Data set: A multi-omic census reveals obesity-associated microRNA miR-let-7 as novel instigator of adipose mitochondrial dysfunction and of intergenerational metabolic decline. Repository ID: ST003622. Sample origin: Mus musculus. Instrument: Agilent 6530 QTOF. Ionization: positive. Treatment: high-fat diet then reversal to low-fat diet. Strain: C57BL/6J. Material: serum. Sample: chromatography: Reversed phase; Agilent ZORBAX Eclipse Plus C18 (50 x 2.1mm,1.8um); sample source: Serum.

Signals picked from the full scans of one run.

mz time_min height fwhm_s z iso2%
428.246 4.27 6.9e2 2 - -
347.131 4.28 3.6e3 2 - -
284.146 4.28 1.6e3 2 - -
685.855 4.28 1.4e3 2 2 -
781.342 4.28 1.1e3 2 - -
161.097 4.28 8.9e2 2 - -
245.184 4.28 7.0e2 3 - -
620.748 4.28 1.9e3 2 - -
312.164 4.28 1.9e3 2 - -
262.164 4.28 1.7e3 2 - -
311.168 4.28 1.4e3 2 - -
619.233 4.29 2.3e3 2 - -
144.080 4.29 3.2e3 2 - -
860.426 4.29 1.1e3 2 - -
800.752 4.29 1.0e3 3 - -
151.037 4.29 7.1e2 7 - -
114.065 4.30 2.6e3 7 - -
652.795 4.31 2.2e3 2 2 -
314.165 4.31 7.9e2 4 - -
336.133 4.31 7.6e2 2 - -
325.146 4.31 3.8e3 2 2 -
114.088 4.31 2.1e3 6 - -
665.258 4.31 1.5e3 3 - -
273.086 4.31 1.3e3 1 - -
257.100 4.32 1.1e3 2 - -
110.010 4.32 9.4e2 15 - -
219.041 4.32 2.5e3 2 - -
360.216 4.32 1.2e3 3 - -
247.173 4.32 1.1e3 1 - -
149.988 4.32 9.1e2 2 - -
1002.772 4.32 7.9e2 3 2 -
133.088 4.32 7.1e2 8 - -
102.013 4.33 2.4e3 21 - -
802.628 4.33 2.1e3 3 - -
179.127 4.33 2.0e3 2 - -
61.008 4.33 1.8e3 14 - -
122.964 4.33 1.6e3 20 - -
924.018 4.33 1.3e3 6 - -
201.111 4.33 1.3e3 2 - -
1003.027 4.33 1.1e3 3 - -
668.697 4.33 8.9e2 2 - -
453.233 4.33 2.7e3 2 1 -
668.859 4.33 2.1e3 2 3 -
669.024 4.33 2.0e3 3 - -
802.427 4.33 1.8e3 3 - -
179.990 4.33 1.5e3 19 - -
254.164 4.33 1.2e3 3 - -
239.146 4.33 8.7e2 2 - -
476.264 4.33 7.9e2 2 - -
802.233 4.33 7.4e2 2 - -
291.119 4.33 6.9e2 3 - -
243.121 4.34 2.6e3 2 - -
710.781 4.34 1.1e3 2 - -
136.054 4.34 1.1e3 4 - -
172.956 4.34 8.4e2 16 - -
103.038 4.34 8.3e2 5 - -
90.007 4.34 1.1e3 4 - -
329.149 4.34 9.3e2 2 - -
238.164 4.34 8.3e2 2 - -
663.259 4.34 6.8e2 1 - -
113.963 4.35 8.2e2 4 - -
710.588 4.35 7.2e2 2 - -
710.987 4.35 6.9e2 2 - -
121.140 4.35 3.6e3 9 - -
765.379 4.35 3.4e3 2 1 -
145.047 4.35 1.3e3 11 - -
90.508 4.35 1.2e3 4 - -
344.680 4.36 3.8e3 2 - -
245.185 4.36 3.4e3 2 - -
140.068 4.36 2.2e3 5 - -
259.116 4.36 1.9e3 1 - -
59.055 4.36 8.8e2 2 - -
84.960 4.36 7.6e2 10 - -
377.178 4.37 4.2e3 2 - -
401.274 4.37 1.9e3 2 - -
421.167 4.37 1.2e3 4 - -
167.011 4.37 1.2e3 8 - -
744.147 4.37 1.1e3 2 2 -
139.961 4.37 6.8e2 4 - -
431.218 4.37 1.3e3 2 - -
125.059 4.37 1.0e3 4 - -
744.395 4.37 9.4e2 3 - -
195.123 4.37 8.5e2 2 - -
149.987 4.37 8.3e2 2 - -
312.142 4.37 7.4e2 3 - -
391.159 4.38 2.5e3 2 - -
581.281 4.38 1.3e3 2 2 -
226.144 4.38 1.1e3 2 - -
774.699 4.38 9.5e2 2 3 -
423.751 4.38 8.4e2 2 - -
415.253 4.38 4.2e3 2 - -
289.127 4.38 2.9e3 2 - -
453.210 4.38 2.6e3 2 - -
567.114 4.38 1.3e3 2 - -
581.535 4.38 1.3e3 2 - -
309.032 4.38 1.2e3 1 - -
356.191 4.39 4.2e3 2 1 -
385.762 4.39 3.9e3 2 - -
284.170 4.39 2.6e3 2 - -
76.040 4.39 2.4e3 1 - -
